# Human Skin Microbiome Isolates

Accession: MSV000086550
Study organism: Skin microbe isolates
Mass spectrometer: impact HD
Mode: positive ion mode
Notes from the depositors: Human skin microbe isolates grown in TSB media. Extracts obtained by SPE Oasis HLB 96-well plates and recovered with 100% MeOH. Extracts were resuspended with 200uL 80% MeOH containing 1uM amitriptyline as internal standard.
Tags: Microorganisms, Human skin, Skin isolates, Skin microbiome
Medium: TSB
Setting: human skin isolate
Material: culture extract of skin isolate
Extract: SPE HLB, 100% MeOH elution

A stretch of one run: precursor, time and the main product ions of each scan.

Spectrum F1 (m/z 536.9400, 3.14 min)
70.030,28
84.048,17
129.076,27
136.050,15
169.111,31
183.128,25
197.109,18
211.126,53
215.121,34
226.138,24
229.138,72
263.125,100
264.128,19
389.178,17

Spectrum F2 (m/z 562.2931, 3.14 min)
70.030,14
120.053,19
129.076,8
166.063,11
169.112,8
206.099,13
217.116,10
226.138,17
229.137,8
263.125,100
264.128,20
326.160,11
373.215,9
536.285,17

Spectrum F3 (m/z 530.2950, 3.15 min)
70.030,13
120.053,9
127.060,37
128.063,3
155.058,51
156.061,5
183.128,5
217.115,4
229.138,100
230.141,16
274.141,3
284.125,9
302.138,5
376.215,3

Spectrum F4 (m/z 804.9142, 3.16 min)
70.030,8
129.076,12
166.064,12
169.112,6
197.109,7
226.138,10
240.118,6
263.125,100
264.128,15
326.160,8
389.179,15
588.302,6
592.298,9
804.914,58

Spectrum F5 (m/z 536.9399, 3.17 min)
70.030,27
120.053,13
129.076,19
169.112,24
183.129,46
197.109,15
211.126,91
215.121,100
226.138,16
229.138,86
263.125,70
264.128,13
310.201,13
324.217,14

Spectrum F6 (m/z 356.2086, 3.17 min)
70.030,3
84.011,27
85.015,3
86.064,100
87.067,5
113.042,3
129.040,12
132.075,27
133.078,3
141.040,8
152.084,5
197.109,75
198.112,8
225.104,3

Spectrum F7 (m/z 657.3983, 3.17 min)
70.030,2
126.028,3
169.111,3
171.127,8
195.093,3
197.109,6
199.125,14
263.125,48
264.128,8
296.185,2
360.183,100
361.186,25
362.188,3
459.255,4

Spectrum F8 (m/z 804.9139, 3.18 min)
70.030,8
129.076,12
166.064,14
226.138,9
240.118,9
263.125,100
264.128,16
279.121,10
326.160,8
341.172,9
351.193,9
389.179,17
478.263,9
804.913,56

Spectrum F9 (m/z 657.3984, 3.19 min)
70.030,3
126.028,3
169.111,3
171.127,9
195.093,3
197.109,5
199.125,15
263.125,54
264.128,9
296.185,2
360.183,100
361.186,25
362.189,3
459.256,4

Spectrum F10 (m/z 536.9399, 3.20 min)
70.030,26
84.048,17
120.053,17
129.076,28
136.050,18
169.111,31
183.128,20
197.109,21
211.126,37
215.120,44
226.138,23
229.138,23
263.124,100
264.128,17

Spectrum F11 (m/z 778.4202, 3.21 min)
136.050,70
169.111,30
181.076,44
197.109,27
211.126,20
244.113,21
263.125,24
275.089,21
292.117,100
326.196,45
341.172,24
421.166,54
568.334,26
778.420,43

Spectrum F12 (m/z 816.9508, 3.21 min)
175.097,6
183.129,8
266.100,15
326.197,6
351.194,61
352.197,13
379.190,42
380.193,9
450.266,20
478.262,45
479.266,12
530.339,8
591.349,8
816.950,100

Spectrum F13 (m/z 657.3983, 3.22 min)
70.030,3
126.028,3
169.111,4
171.127,9
195.093,4
197.109,6
199.125,15
263.125,56
264.128,9
296.184,2
360.183,100
361.186,25
362.188,3
459.255,4

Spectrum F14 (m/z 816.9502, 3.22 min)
175.097,6
183.129,8
266.100,16
351.194,67
352.197,14
379.190,45
380.193,10
450.266,20
451.269,6
478.262,45
479.265,13
530.338,9
591.349,9
816.950,100

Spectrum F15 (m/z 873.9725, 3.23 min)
183.128,6
263.124,6
266.100,12
289.150,5
351.194,55
352.196,11
379.190,38
380.192,8
450.266,17
478.263,43
479.265,11
591.350,9
644.386,6
873.972,100

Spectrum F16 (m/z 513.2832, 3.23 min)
70.030,18
120.053,20
171.127,31
199.125,10
217.116,16
227.086,8
245.098,100
246.102,15
342.172,30
358.204,9
427.264,14
455.261,33
456.264,10
472.288,14

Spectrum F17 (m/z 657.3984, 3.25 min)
70.030,4
126.028,3
169.111,4
171.127,10
195.093,4
197.109,6
199.125,14
263.125,57
264.128,10
296.184,2
360.183,100
361.186,24
362.189,3
459.255,4

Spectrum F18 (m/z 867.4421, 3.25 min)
101.041,4
230.097,34
263.125,9
297.108,9
298.107,10
343.188,10
426.172,100
427.174,22
497.247,14
498.251,5
525.243,66
526.247,19
638.330,16
639.332,6

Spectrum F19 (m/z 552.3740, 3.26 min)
70.030,36
86.064,19
120.053,23
136.050,18
183.128,100
211.126,76
229.138,24
230.097,20
263.125,25
308.185,15
326.197,19
342.229,34
439.286,92
440.290,31

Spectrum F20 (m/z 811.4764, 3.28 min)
155.058,6
169.112,5
197.109,5
226.138,5
254.135,14
263.125,23
325.213,15
353.209,22
360.183,100
361.186,22
424.286,14
452.282,19
453.285,5
811.474,6

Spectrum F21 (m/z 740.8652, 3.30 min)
70.030,6
166.064,10
185.071,10
217.116,20
226.138,14
233.079,17
245.113,12
261.076,8
263.125,100
264.128,19
610.820,12
611.321,10
714.384,14
715.387,6

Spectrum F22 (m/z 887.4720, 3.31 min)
183.128,7
211.126,6
233.112,7
252.120,6
261.109,8
337.214,32
365.210,42
366.213,9
480.278,49
481.281,13
627.351,9
772.406,13
773.409,6
887.472,100

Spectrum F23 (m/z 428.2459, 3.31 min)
70.030,44
169.111,35
171.091,28
197.109,50
199.088,48
263.125,79
280.153,23
296.186,43
298.164,100
299.167,19
360.183,27
369.242,26
397.238,86
398.240,22

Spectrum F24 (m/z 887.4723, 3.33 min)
183.129,8
211.126,7
233.112,7
252.120,7
261.109,9
337.214,34
365.210,45
366.213,9
480.278,51
481.281,14
627.350,10
772.406,13
773.410,6
887.471,100

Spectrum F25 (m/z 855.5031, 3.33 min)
197.109,8
263.125,20
296.185,8
298.164,19
360.183,100
361.186,22
369.242,7
397.238,37
398.240,8
468.314,7
478.298,6
496.310,33
497.312,9
855.501,14

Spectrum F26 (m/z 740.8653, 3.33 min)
70.030,8
166.064,9
185.072,8
217.116,21
226.138,16
233.079,14
245.112,11
261.076,7
263.124,100
264.128,19
351.193,12
610.819,8
611.319,6
714.384,13

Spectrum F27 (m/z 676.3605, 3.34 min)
70.030,26
86.064,31
120.053,48
177.081,26
189.067,84
213.105,37
229.138,26
245.149,30
263.125,100
273.146,48
347.198,30
375.195,49
460.286,53
488.282,32

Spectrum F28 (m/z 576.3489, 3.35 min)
86.064,35
183.128,32
211.126,22
231.153,51
342.194,19
390.722,46
391.224,26
404.720,100
405.221,55
447.266,28
447.767,20
461.265,30
461.765,17
574.357,22

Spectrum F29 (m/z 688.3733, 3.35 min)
116.042,23
169.111,100
170.115,11
197.109,25
338.125,63
339.129,11
409.202,55
410.205,14
437.198,75
438.201,20
550.286,18
568.333,14
568.834,12
573.313,14

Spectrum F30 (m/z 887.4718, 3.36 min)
183.128,11
229.138,24
245.113,12
261.109,11
337.214,41
365.210,54
383.221,78
384.224,15
480.278,60
481.281,15
627.350,39
628.353,13
772.406,15
887.471,100

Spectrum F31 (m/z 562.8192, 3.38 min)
120.053,13
171.127,48
199.088,13
199.125,45
217.116,11
227.086,18
245.098,100
246.102,14
342.172,32
344.172,20
427.265,14
455.261,32
472.289,16
555.328,11

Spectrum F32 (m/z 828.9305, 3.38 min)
226.102,16
244.114,25
323.161,7
341.172,100
342.175,20
395.222,7
406.202,7
434.198,21
526.267,12
531.254,8
644.341,11
645.345,10
673.340,24
674.342,10

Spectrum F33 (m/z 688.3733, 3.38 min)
70.030,14
116.042,23
169.111,100
170.115,11
197.109,26
338.125,56
339.129,11
409.202,54
410.205,12
437.198,69
438.200,16
550.285,14
568.333,12
573.315,11

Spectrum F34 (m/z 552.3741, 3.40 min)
70.030,14
86.064,8
126.028,3
183.129,44
184.132,6
211.126,51
212.129,8
229.138,100
230.141,15
244.114,3
306.206,4
324.217,9
342.229,4
552.374,6

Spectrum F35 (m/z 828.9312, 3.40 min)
226.102,16
244.114,25
341.172,100
342.175,19
395.222,7
406.202,7
434.198,21
436.250,7
526.268,12
531.254,8
644.341,11
645.344,11
673.339,23
674.342,10

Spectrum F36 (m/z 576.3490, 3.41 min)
70.030,26
86.064,44
155.058,22
183.128,43
211.126,28
229.138,44
231.153,58
263.125,24
390.722,45
391.223,24
404.720,100
405.221,58
447.266,28
461.266,23

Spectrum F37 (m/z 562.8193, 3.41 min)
70.030,19
86.063,16
120.053,23
171.128,36
199.125,43
217.116,15
227.086,11
229.138,17
245.098,100
246.102,11
263.124,16
342.173,25
455.261,25
472.288,11

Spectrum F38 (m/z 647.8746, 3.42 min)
70.030,5
183.129,7
197.109,5
211.126,8
263.125,57
264.128,10
296.185,5
312.181,5
360.183,100
361.186,25
440.246,6
523.285,8
541.297,14
542.300,5

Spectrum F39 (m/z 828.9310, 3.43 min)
226.102,16
244.114,25
323.161,7
341.172,100
342.175,19
406.202,7
434.198,21
436.250,7
526.267,12
531.255,9
644.341,11
645.344,10
673.340,24
674.342,10

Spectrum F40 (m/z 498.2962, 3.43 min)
116.042,78
120.053,54
171.127,100
195.093,25
197.109,29
199.125,89
217.116,34
226.101,28
227.086,39
245.113,44
342.172,98
343.175,26
427.265,38
455.260,66

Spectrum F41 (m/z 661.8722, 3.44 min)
70.030,5
245.098,100
246.101,13
296.184,4
298.164,11
342.172,9
355.152,5
397.238,18
455.261,9
472.288,4
496.310,20
497.313,6
583.323,21
584.326,8

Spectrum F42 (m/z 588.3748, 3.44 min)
70.030,10
86.064,6
183.128,38
184.131,4
211.126,51
212.129,6
217.116,5
245.113,6
263.125,100
264.128,16
306.206,4
324.217,10
376.215,6
586.359,10

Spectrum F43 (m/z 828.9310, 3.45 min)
226.102,17
244.114,27
323.161,7
341.173,100
342.175,20
406.202,7
434.198,22
436.250,7
526.267,12
531.255,8
644.341,10
645.344,10
673.339,25
674.342,10

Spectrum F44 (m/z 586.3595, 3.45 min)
70.030,11
86.064,6
183.128,35
184.132,5
211.126,49
212.129,7
217.115,3
263.125,100
264.128,20
306.206,4
324.217,10
376.215,6
473.271,3
586.358,9

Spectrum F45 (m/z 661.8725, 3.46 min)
70.030,7
86.064,6
245.098,100
246.101,14
296.185,6
298.164,12
342.172,10
360.183,6
397.238,15
455.260,10
496.310,19
497.313,6
583.323,20
584.324,9

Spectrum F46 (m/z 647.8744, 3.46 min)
70.030,7
183.129,10
197.109,6
211.126,11
229.137,9
263.125,64
264.129,11
296.185,5
312.181,5
360.183,100
361.187,25
440.245,5
523.286,7
541.297,13

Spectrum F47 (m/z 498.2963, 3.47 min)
70.030,31
86.064,42
116.042,87
120.053,75
169.111,36
171.127,83
197.109,64
199.125,81
227.085,45
245.113,51
296.186,30
342.171,100
395.258,30
455.261,59

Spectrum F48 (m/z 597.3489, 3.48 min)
86.064,30
116.042,66
226.101,47
227.086,53
296.185,23
297.175,30
298.165,56
342.172,51
397.238,81
455.261,39
496.309,100
497.313,35
583.323,33
593.364,27

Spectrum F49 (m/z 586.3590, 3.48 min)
70.030,12
86.064,7
120.053,3
183.128,37
184.132,5
211.126,50
212.129,8
263.125,100
264.128,19
306.205,4
324.217,9
376.216,5
473.271,3
586.358,9

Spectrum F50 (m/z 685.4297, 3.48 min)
86.064,19
183.129,84
185.144,25
211.126,100
217.116,36
231.154,46
245.113,58
324.218,40
342.172,25
441.302,60
442.305,17
455.260,25
510.800,17
685.430,27

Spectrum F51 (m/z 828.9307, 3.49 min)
226.102,17
244.114,28
323.161,8
341.172,100
342.175,20
360.183,13
406.201,7
434.198,21
526.267,13
531.254,8
644.341,9
645.345,10
673.338,24
674.343,10

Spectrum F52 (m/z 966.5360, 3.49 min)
169.111,2
263.125,15
360.183,100
361.186,23
362.189,3
381.206,5
409.202,16
410.205,3
459.256,4
480.278,5
508.274,23
509.277,6
607.345,9
608.348,3

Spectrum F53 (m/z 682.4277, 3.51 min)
86.064,48
183.129,56
185.144,79
211.126,81
213.141,40
229.138,40
231.153,100
245.113,31
324.218,40
441.302,78
510.800,77
511.301,53
567.343,45
567.845,37

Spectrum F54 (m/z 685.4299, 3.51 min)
70.030,24
86.064,60
183.128,93
185.144,90
211.126,100
213.141,37
217.116,27
231.154,86
245.113,42
324.218,37
404.719,26
441.301,52
510.799,49
511.301,33

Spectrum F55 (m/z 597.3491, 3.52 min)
70.030,31
86.064,40
116.042,73
169.111,32
197.109,32
226.101,47
227.086,55
245.101,31
298.163,53
342.171,70
397.237,78
455.261,48
496.309,100
583.322,38

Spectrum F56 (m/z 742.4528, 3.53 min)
155.058,48
183.128,77
211.126,100
231.153,32
284.126,27
302.138,25
324.218,42
399.196,27
441.302,80
442.305,24
484.288,25
512.284,28
625.371,30
742.453,32

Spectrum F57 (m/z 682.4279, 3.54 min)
86.064,55
183.129,49
185.144,93
211.126,60
213.142,46
229.138,55
231.154,100
404.720,29
441.302,49
461.264,32
510.800,78
511.301,51
567.343,48
567.845,40

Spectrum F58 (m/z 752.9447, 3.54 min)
195.093,2
197.109,2
211.126,3
263.125,32
264.128,6
308.186,2
360.183,100
361.186,24
362.189,4
459.255,3
537.302,2
638.352,5
751.438,6

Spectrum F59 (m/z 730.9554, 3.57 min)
169.111,100
197.109,84
211.126,19
231.154,26
263.125,22
310.201,23
360.183,22
510.800,19
559.328,33
559.829,23
615.870,37
616.373,29
672.413,18
730.955,47

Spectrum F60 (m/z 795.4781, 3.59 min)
86.064,36
183.128,38
209.074,28
211.126,47
231.154,76
280.153,47
308.149,27
326.161,34
393.243,36
439.251,27
441.302,47
478.263,30
680.394,31
795.478,100

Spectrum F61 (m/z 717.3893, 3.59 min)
169.111,21
245.098,100
246.101,13
310.128,17
381.206,29
409.202,59
410.205,15
455.261,17
480.278,15
508.274,48
509.276,15
583.323,54
584.326,20
607.344,15

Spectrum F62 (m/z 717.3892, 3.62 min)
169.111,21
189.066,37
245.098,100
310.129,17
381.205,30
409.202,54
410.204,14
455.260,18
480.277,14
508.274,45
509.276,15
583.323,47
584.321,25
607.345,14

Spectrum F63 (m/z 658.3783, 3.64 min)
70.030,11
120.053,10
211.126,8
217.116,9
245.098,100
246.102,13
342.172,23
427.265,10
455.260,22
472.288,11
486.267,8
583.323,39
584.326,14
638.353,7

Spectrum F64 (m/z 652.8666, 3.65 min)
116.042,39
169.111,52
227.086,24
310.129,34
342.172,47
381.206,54
409.202,100
410.204,24
455.261,48
480.278,23
508.274,71
509.277,22
583.323,70
584.325,25

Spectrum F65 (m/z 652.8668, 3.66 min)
116.042,41
169.111,59
227.086,25
310.128,40
342.172,50
381.206,54
409.201,100
410.205,22
455.261,52
480.279,21
508.273,66
509.277,23
583.323,70
584.324,28

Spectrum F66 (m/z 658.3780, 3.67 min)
70.030,13
120.053,13
183.128,12
211.126,11
217.116,9
245.098,100
246.102,13
342.171,24
360.182,10
427.264,9
455.261,22
472.288,9
583.324,35
584.326,14

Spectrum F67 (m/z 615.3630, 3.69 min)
70.030,34
116.042,94
120.053,60
183.128,42
211.125,37
217.116,46
226.101,39
227.085,50
245.113,51
342.170,100
427.268,41
455.260,82
583.322,89
584.324,41

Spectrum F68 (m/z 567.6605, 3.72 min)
70.030,21
86.064,34
118.058,16
169.111,100
183.129,17
197.109,30
231.154,29
338.125,43
404.719,11
409.202,27
437.198,38
438.200,11
510.799,19
511.302,13

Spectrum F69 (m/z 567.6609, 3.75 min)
70.030,27
86.064,32
118.058,15
169.112,100
183.128,19
197.109,28
231.153,33
241.066,11
338.125,44
404.720,16
409.202,32
437.197,39
510.801,21
511.302,12

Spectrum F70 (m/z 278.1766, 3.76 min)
91.022,42
105.040,59
117.042,62
155.062,35
178.056,30
179.063,38
191.065,100
192.071,27
203.066,33
204.074,39
205.082,55
218.091,69
233.116,74
278.177,30

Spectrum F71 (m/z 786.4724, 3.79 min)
86.064,39
183.129,46
211.126,56
231.153,100
280.153,27
324.217,30
393.242,44
421.239,36
441.302,60
478.262,43
552.319,25
566.317,33
614.845,27
615.346,22

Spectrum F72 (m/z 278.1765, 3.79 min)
91.022,45
105.040,55
117.042,62
129.043,23
155.062,36
178.056,33
179.064,34
191.065,100
203.066,31
204.074,34
205.082,57
218.091,65
233.116,72
278.176,31

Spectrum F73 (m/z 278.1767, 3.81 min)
91.022,50
105.040,49
117.042,68
129.043,22
155.062,36
178.056,32
179.063,38
191.066,100
203.067,36
204.073,34
205.082,53
218.091,66
233.115,61
278.176,26

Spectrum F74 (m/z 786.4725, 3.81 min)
70.030,26
86.064,51
183.128,56
189.066,23
211.126,64
231.154,100
280.152,31
324.217,29
393.243,45
421.238,36
441.301,55
478.262,47
566.317,30
614.844,27

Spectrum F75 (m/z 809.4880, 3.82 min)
217.116,4
245.112,5
263.125,4
279.157,4
342.171,6
360.183,24
361.185,6
376.215,11
473.272,100
474.275,30
475.278,5
572.345,4
638.355,4
751.438,5

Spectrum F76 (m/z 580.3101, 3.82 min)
70.030,47
86.064,48
110.042,26
118.058,15
120.053,24
129.075,31
169.111,69
183.128,17
197.109,24
226.138,18
229.138,100
239.123,70
263.124,82
264.128,15

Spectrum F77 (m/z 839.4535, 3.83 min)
169.111,28
227.086,28
263.127,18
310.128,20
381.206,39
409.202,87
410.206,22
480.279,24
489.233,30
508.273,100
509.277,29
583.323,52
584.326,17
607.344,38

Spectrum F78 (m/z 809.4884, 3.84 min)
189.066,8
245.114,4
263.125,6
279.156,4
342.171,8
360.183,27
361.185,5
376.216,12
473.271,100
474.275,32
475.278,5
572.344,5
638.353,4
751.437,5

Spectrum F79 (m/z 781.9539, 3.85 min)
86.064,52
120.054,37
183.129,39
185.144,100
189.067,38
211.126,47
213.142,73
324.217,29
360.185,32
455.318,42
668.377,37
778.547,51
779.551,35
781.952,29

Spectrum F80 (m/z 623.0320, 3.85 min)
189.067,22
331.943,12
351.951,9
393.964,23
413.971,14
415.967,14
455.983,20
457.978,6
475.989,22
477.985,40
540.004,100
541.005,9
558.015,32
623.031,94

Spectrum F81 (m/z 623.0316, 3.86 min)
189.066,24
289.930,8
331.943,12
351.951,9
393.963,23
413.970,15
415.967,14
455.983,20
475.990,22
477.985,39
540.003,100
541.006,10
558.015,31
623.032,85

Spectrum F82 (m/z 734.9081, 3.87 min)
86.028,7
86.064,11
120.053,9
171.056,6
183.128,5
189.067,100
190.070,7
227.086,8
263.125,8
573.339,5
583.323,8
601.332,6
652.403,5
680.399,9

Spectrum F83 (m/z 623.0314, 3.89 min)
189.067,14
289.931,7
331.944,12
351.951,9
393.964,23
413.971,14
415.966,12
455.983,18
475.991,23
477.985,37
540.004,100
541.007,10
558.015,32
623.031,92

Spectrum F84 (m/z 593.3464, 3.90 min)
86.027,13
86.063,14
120.053,9
171.055,9
189.067,100
190.070,8
199.161,8
227.159,8
263.124,6
284.183,11
318.132,11
488.248,6
573.337,10
574.342,5

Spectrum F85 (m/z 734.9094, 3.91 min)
70.029,6
86.027,10
86.064,12
120.053,12
129.075,5
171.055,7
188.083,5
189.067,100
190.069,6
227.086,7
229.138,6
263.124,12
644.018,6
680.397,7

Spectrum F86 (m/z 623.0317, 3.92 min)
189.067,9
289.931,8
331.944,13
351.951,9
393.963,24
413.970,15
415.966,13
455.982,19
475.989,22
477.985,39
540.004,100
541.007,11
558.014,33
623.031,87

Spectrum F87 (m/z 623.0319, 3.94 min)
189.066,34
289.931,7
331.943,12
351.950,9
393.963,25
413.970,15
415.967,15
455.983,23
475.989,24
477.985,39
540.003,100
541.007,10
558.015,34
623.032,95

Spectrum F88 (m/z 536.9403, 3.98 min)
70.030,45
84.047,19
120.052,29
129.076,39
136.049,26
169.111,38
181.076,18
197.110,18
226.139,34
245.111,19
263.124,100
264.127,21
326.161,19
535.321,26

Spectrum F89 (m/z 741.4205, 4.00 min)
86.064,6
183.129,6
227.100,14
231.153,6
255.097,56
256.102,9
263.124,6
283.095,100
284.098,18
380.152,90
381.156,24
465.246,10
493.241,21
494.243,8

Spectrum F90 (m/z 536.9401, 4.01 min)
70.030,32
84.048,21
120.053,31
129.076,45
136.051,23
169.110,46
197.110,29
217.114,21
226.139,28
240.115,21
263.124,100
264.126,21
389.176,22
535.320,41

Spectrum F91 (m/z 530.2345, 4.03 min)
129.074,6
499.212,11
499.714,7
506.723,5
508.222,8
508.724,6
512.222,6
512.721,11
515.229,9
516.238,7
521.229,29
521.727,23
522.227,11
530.234,100
